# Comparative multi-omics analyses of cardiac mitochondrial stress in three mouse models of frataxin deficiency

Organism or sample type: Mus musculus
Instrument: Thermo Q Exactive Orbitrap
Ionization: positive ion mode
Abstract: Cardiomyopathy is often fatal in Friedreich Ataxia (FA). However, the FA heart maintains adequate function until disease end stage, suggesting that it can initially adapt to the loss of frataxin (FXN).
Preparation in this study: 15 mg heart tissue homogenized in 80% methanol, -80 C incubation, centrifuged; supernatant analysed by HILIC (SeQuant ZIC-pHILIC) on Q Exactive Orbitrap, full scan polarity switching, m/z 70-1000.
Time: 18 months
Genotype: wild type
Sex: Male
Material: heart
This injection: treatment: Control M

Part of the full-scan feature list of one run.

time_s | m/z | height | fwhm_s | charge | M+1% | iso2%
408 | 149.060 | 1.5e5 | 16 | - | - | -
408 | 167.083 | 1.0e5 | 9 | - | - | -
408 | 144.982 | 8.2e4 | 25 | - | - | -
408 | 171.138 | 8.1e4 | 39 | - | - | -
408 | 164.092 | 7.7e4 | 15 | - | - | -
408 | 242.052 | 6.8e4 | 19 | - | - | -
408 | 134.129 | 6.3e4 | 10 | - | - | -
408 | 192.102 | 6.1e4 | 8 | - | - | -
408 | 518.214 | 5.8e4 | 8 | - | - | -
408 | 193.144 | 5.1e4 | 31 | - | - | -
408 | 234.133 | 4.5e4 | 11 | - | - | -
408 | 320.206 | 4.5e4 | 5 | - | - | -
408 | 220.118 | 4.5e4 | 11 | - | - | -
408 | 578.154 | 3.7e4 | 6 | - | - | -
408 | 170.081 | 3.7e4 | 17 | - | - | -
408 | 167.055 | 3.2e4 | 11 | - | - | -
409 | 118.065 | 4.4e5 | 13 | 1 | 9 | -
409 | 207.113 | 4.1e5 | 15 | - | - | -
409 | 210.050 | 3.8e5 | 13 | 1 | 11 | -
409 | 144.081 | 3.8e5 | 14 | 1 | 11 | -
409 | 286.086 | 1.8e5 | 11 | - | - | -
409 | 305.080 | 1.8e5 | 13 | - | - | -
409 | 391.094 | 1.6e5 | 10 | 1 | 21 | -
409 | 190.086 | 1.4e5 | 14 | - | - | -
409 | 410.139 | 1.4e5 | 14 | 1 | 35 | -
409 | 248.076 | 8.0e4 | 9 | - | - | -
409 | 85.028 | 7.8e4 | 8 | - | - | -
409 | 245.059 | 6.4e4 | 11 | - | - | -
409 | 297.007 | 5.5e4 | 11 | - | - | -
409 | 348.070 | 5.5e4 | 43 | - | - | -
409 | 164.136 | 5.4e4 | 44 | - | - | -
409 | 416.143 | 5.4e4 | 9 | - | - | -
409 | 540.195 | 5.1e4 | 9 | - | - | -
409 | 413.155 | 4.9e4 | 6 | - | - | -
409 | 563.191 | 4.6e4 | 8 | - | - | -
409 | 107.049 | 4.5e4 | 8 | - | - | -
409 | 148.982 | 3.8e4 | 9 | - | - | -
409 | 146.980 | 3.5e4 | 22 | - | - | -
409 | 290.207 | 3.3e4 | 5 | - | - | -
409 | 834.238 | 3.2e4 | 22 | - | - | -
410 | 289.103 | 3.4e5 | 13 | 1 | 17 | 13
410 | 264.054 | 2.9e5 | 13 | - | - | -
410 | 327.063 | 1.7e5 | 14 | 1 | 18 | -
410 | 369.112 | 1.5e5 | 10 | - | - | -
410 | 311.085 | 1.4e5 | 14 | - | - | -
410 | 98.058 | 1.3e5 | 11 | - | - | -
410 | 473.096 | 7.7e4 | 6 | - | - | -
410 | 534.191 | 7.4e4 | 9 | - | - | -
410 | 180.978 | 6.1e4 | 19 | - | - | -
410 | 166.097 | 6.0e4 | 14 | - | - | -
410 | 352.061 | 5.3e4 | 11 | - | - | -
410 | 397.111 | 5.1e4 | 6 | - | - | -
410 | 152.141 | 4.7e4 | 8 | - | - | -
410 | 159.100 | 4.1e4 | 14 | - | - | -
410 | 198.168 | 3.6e4 | 46 | - | - | -
411 | 118.123 | 2.7e5 | 16 | - | - | -
411 | 178.123 | 2.7e5 | 49 | - | - | -
411 | 316.223 | 8.1e4 | 10 | - | - | -
411 | 164.071 | 6.6e4 | 32 | - | - | -
411 | 270.058 | 6.5e4 | 13 | - | - | -
411 | 190.050 | 5.6e4 | 91 | - | - | -
411 | 240.065 | 5.3e4 | 14 | - | - | -
413 | 286.036 | 2.0e5 | 14 | - | - | -
413 | 368.039 | 8.5e4 | 15 | - | - | -
413 | 347.217 | 8.3e4 | 8 | - | - | -
413 | 323.040 | 6.8e4 | 27 | - | - | -
413 | 239.019 | 6.7e4 | 23 | - | - | -
413 | 136.076 | 6.6e4 | 36 | - | - | -
413 | 138.091 | 5.4e4 | 5 | - | - | -
413 | 223.052 | 5.2e4 | 23 | - | - | -
413 | 428.048 | 3.6e4 | 13 | - | - | -
413 | 403.048 | 3.2e4 | 13 | - | - | -
414 | 90.055 | 3.0e5 | 14 | - | - | -
414 | 281.029 | 8.0e4 | 5 | - | - | -
414 | 158.012 | 7.3e4 | 23 | - | - | -
414 | 297.991 | 3.6e4 | 45 | - | - | -
415 | 392.287 | 8.8e4 | 82 | - | - | -
416 | 205.119 | 3.2e5 | 11 | - | - | -
416 | 205.135 | 2.2e5 | 12 | - | - | -
416 | 126.055 | 2.2e5 | 153 | - | - | -
416 | 128.953 | 1.1e5 | 35 | - | - | -
418 | 100.112 | 1.8e5 | 10 | - | - | -
418 | 308.108 | 1.2e5 | 16 | - | - | -
418 | 208.057 | 1.1e5 | 15 | - | - | -
418 | 132.097 | 7.9e4 | 12 | - | - | -
419 | 632.336 | 3.3e5 | 10 | 1 | 53 | -
419 | 835.451 | 1.9e5 | 7 | - | - | -
419 | 225.029 | 1.7e5 | 43 | - | - | -
419 | 334.055 | 1.1e5 | 11 | - | - | -
419 | 364.151 | 1.1e5 | 5 | - | - | -
419 | 368.116 | 4.4e4 | 14 | - | - | -
420 | 293.078 | 4.4e5 | 11 | - | - | -
420 | 167.031 | 3.9e5 | 16 | - | - | -
420 | 429.221 | 3.1e5 | 10 | - | - | -
420 | 302.091 | 2.2e5 | 14 | - | - | -
420 | 610.354 | 1.6e5 | 6 | - | - | -
420 | 342.170 | 1.6e5 | 9 | - | - | -
420 | 116.107 | 1.3e5 | 21 | - | - | -
420 | 114.069 | 6.5e4 | 10 | - | - | -
420 | 149.023 | 5.6e4 | 118 | - | - | -
420 | 165.055 | 5.3e4 | 14 | - | - | -
420 | 140.034 | 4.0e4 | 19 | - | - | -
420 | 89.115 | 4.0e4 | 20 | - | - | -
421 | 327.140 | 3.1e5 | 16 | 1 | 33 | -
421 | 242.079 | 2.6e5 | 15 | - | - | -
421 | 102.091 | 2.4e5 | 17 | - | - | -
421 | 418.223 | 1.6e5 | 9 | - | - | -
421 | 184.064 | 1.5e5 | 15 | - | - | -
421 | 519.782 | 1.2e5 | 6 | - | - | -
421 | 179.995 | 4.8e4 | 20 | - | - | -
423 | 204.833 | 1.3e5 | 14 | - | - | -
423 | 286.113 | 1.3e5 | 14 | - | - | -
423 | 162.112 | 8.9e4 | 10 | - | - | -
424 | 255.119 | 4.0e5 | 14 | - | - | -
424 | 271.097 | 3.4e5 | 12 | - | - | -
424 | 193.155 | 2.9e5 | 15 | - | - | -
424 | 546.300 | 2.1e5 | 5 | - | - | -
424 | 176.066 | 1.5e5 | 9 | - | - | -
424 | 444.270 | 1.4e5 | 15 | - | - | -
424 | 202.123 | 1.2e5 | 6 | - | - | -
424 | 384.094 | 9.9e4 | 14 | - | - | -
424 | 165.047 | 5.8e4 | 6 | - | - | -
425 | 204.096 | 2.3e5 | 16 | - | - | -
425 | 204.147 | 2.2e5 | 16 | - | - | -
425 | 277.100 | 2.0e5 | 12 | - | - | -
425 | 204.060 | 1.7e5 | 11 | - | - | -
425 | 122.096 | 1.1e5 | 9 | - | - | -
425 | 464.206 | 8.2e4 | 11 | - | - | -
425 | 152.082 | 7.7e4 | 14 | - | - | -
425 | 133.099 | 6.4e4 | 12 | - | - | -
426 | 343.184 | 2.0e5 | 9 | - | - | -
426 | 204.088 | 1.1e5 | 11 | - | - | -
428 | 118.079 | 1.7e5 | 14 | - | - | -
428 | 124.076 | 1.3e5 | 25 | - | - | -
428 | 94.053 | 7.7e4 | 11 | - | - | -
428 | 103.131 | 3.3e4 | 11 | - | - | -
429 | 118.095 | 2.3e5 | 11 | - | - | -
429 | 118.077 | 2.3e5 | 9 | - | - | -
429 | 142.123 | 8.4e4 | 107 | - | - | -
429 | 141.066 | 8.0e4 | 12 | - | - | -
429 | 127.050 | 8.0e4 | 26 | - | - | -
430 | 303.191 | 3.5e5 | 10 | 1 | 10 | -
430 | 257.081 | 2.5e5 | 12 | - | - | -
430 | 392.105 | 1.9e5 | 16 | 1 | 27 | -
430 | 313.052 | 1.9e5 | 20 | - | - | -
430 | 152.107 | 1.5e5 | 21 | - | - | -
430 | 449.059 | 1.3e5 | 19 | - | - | -
430 | 181.095 | 1.2e5 | 14 | - | - | -
430 | 166.097 | 6.9e4 | 17 | - | - | -
430 | 156.102 | 6.4e4 | 9 | - | - | -
430 | 134.027 | 3.5e4 | 10 | - | - | -
430 | 136.039 | 3.1e4 | 72 | - | - | -
431 | 526.146 | 2.2e5 | 14 | 1 | 34 | -
431 | 264.082 | 1.6e5 | 17 | - | - | -
431 | 241.103 | 1.2e5 | 11 | - | - | -
431 | 216.054 | 1.1e5 | 10 | - | - | -
431 | 179.064 | 1.1e5 | 117 | - | - | -
431 | 136.022 | 1.0e5 | 26 | - | - | -
431 | 532.162 | 1.0e5 | 9 | - | - | -
431 | 122.547 | 9.8e4 | 17 | - | - | -
431 | 367.056 | 9.1e4 | 16 | - | - | -
431 | 207.081 | 8.7e4 | 12 | - | - | -
431 | 159.157 | 7.4e4 | 85 | - | - | -
431 | 427.077 | 7.2e4 | 10 | - | - | -
431 | 98.975 | 6.3e4 | 29 | - | - | -
431 | 112.076 | 6.1e4 | 14 | - | - | -
431 | 215.158 | 5.4e4 | 9 | - | - | -
433 | 346.234 | 3.9e5 | 14 | 1 | 17 | -
433 | 408.082 | 3.7e5 | 19 | 1 | 17 | -
433 | 184.097 | 2.3e5 | 12 | - | - | -
433 | 364.245 | 1.4e5 | 12 | - | - | -
433 | 137.040 | 1.4e5 | 14 | - | - | -
433 | 340.068 | 1.2e5 | 16 | - | - | -
433 | 358.233 | 1.2e5 | 5 | - | - | -
433 | 209.092 | 9.4e4 | 15 | - | - | -
433 | 133.134 | 7.9e4 | 9 | - | - | -
433 | 324.090 | 7.8e4 | 14 | - | - | -
433 | 794.224 | 7.2e4 | 10 | - | - | -
433 | 483.179 | 6.9e4 | 9 | - | - | -
434 | 178.072 | 2.4e5 | 15 | - | - | -
434 | 136.076 | 1.8e5 | 27 | - | - | -
434 | 118.101 | 1.5e5 | 6 | - | - | -
434 | 333.109 | 1.1e5 | 12 | - | - | -
434 | 499.157 | 1.0e5 | 11 | - | - | -
434 | 270.085 | 9.4e4 | 15 | - | - | -
434 | 575.124 | 9.1e4 | 10 | - | - | -
434 | 510.167 | 8.8e4 | 10 | - | - | -
434 | 635.136 | 8.0e4 | 11 | - | - | -
434 | 359.179 | 7.3e4 | 9 | - | - | -
434 | 483.193 | 7.3e4 | 5 | - | - | -
434 | 536.165 | 7.3e4 | 15 | - | - | -
434 | 745.255 | 6.2e4 | 9 | - | - | -
434 | 298.057 | 6.0e4 | 12 | - | - | -
434 | 332.218 | 5.1e4 | 9 | - | - | -
434 | 225.196 | 5.0e4 | 10 | - | - | -
434 | 118.398 | 4.7e4 | 9 | - | - | -
434 | 832.239 | 4.6e4 | 20 | - | - | -
435 | 311.127 | 4.2e5 | 11 | 1 | 11 | -
435 | 138.043 | 3.1e5 | 15 | - | - | -
435 | 221.092 | 8.3e4 | 6 | - | - | -
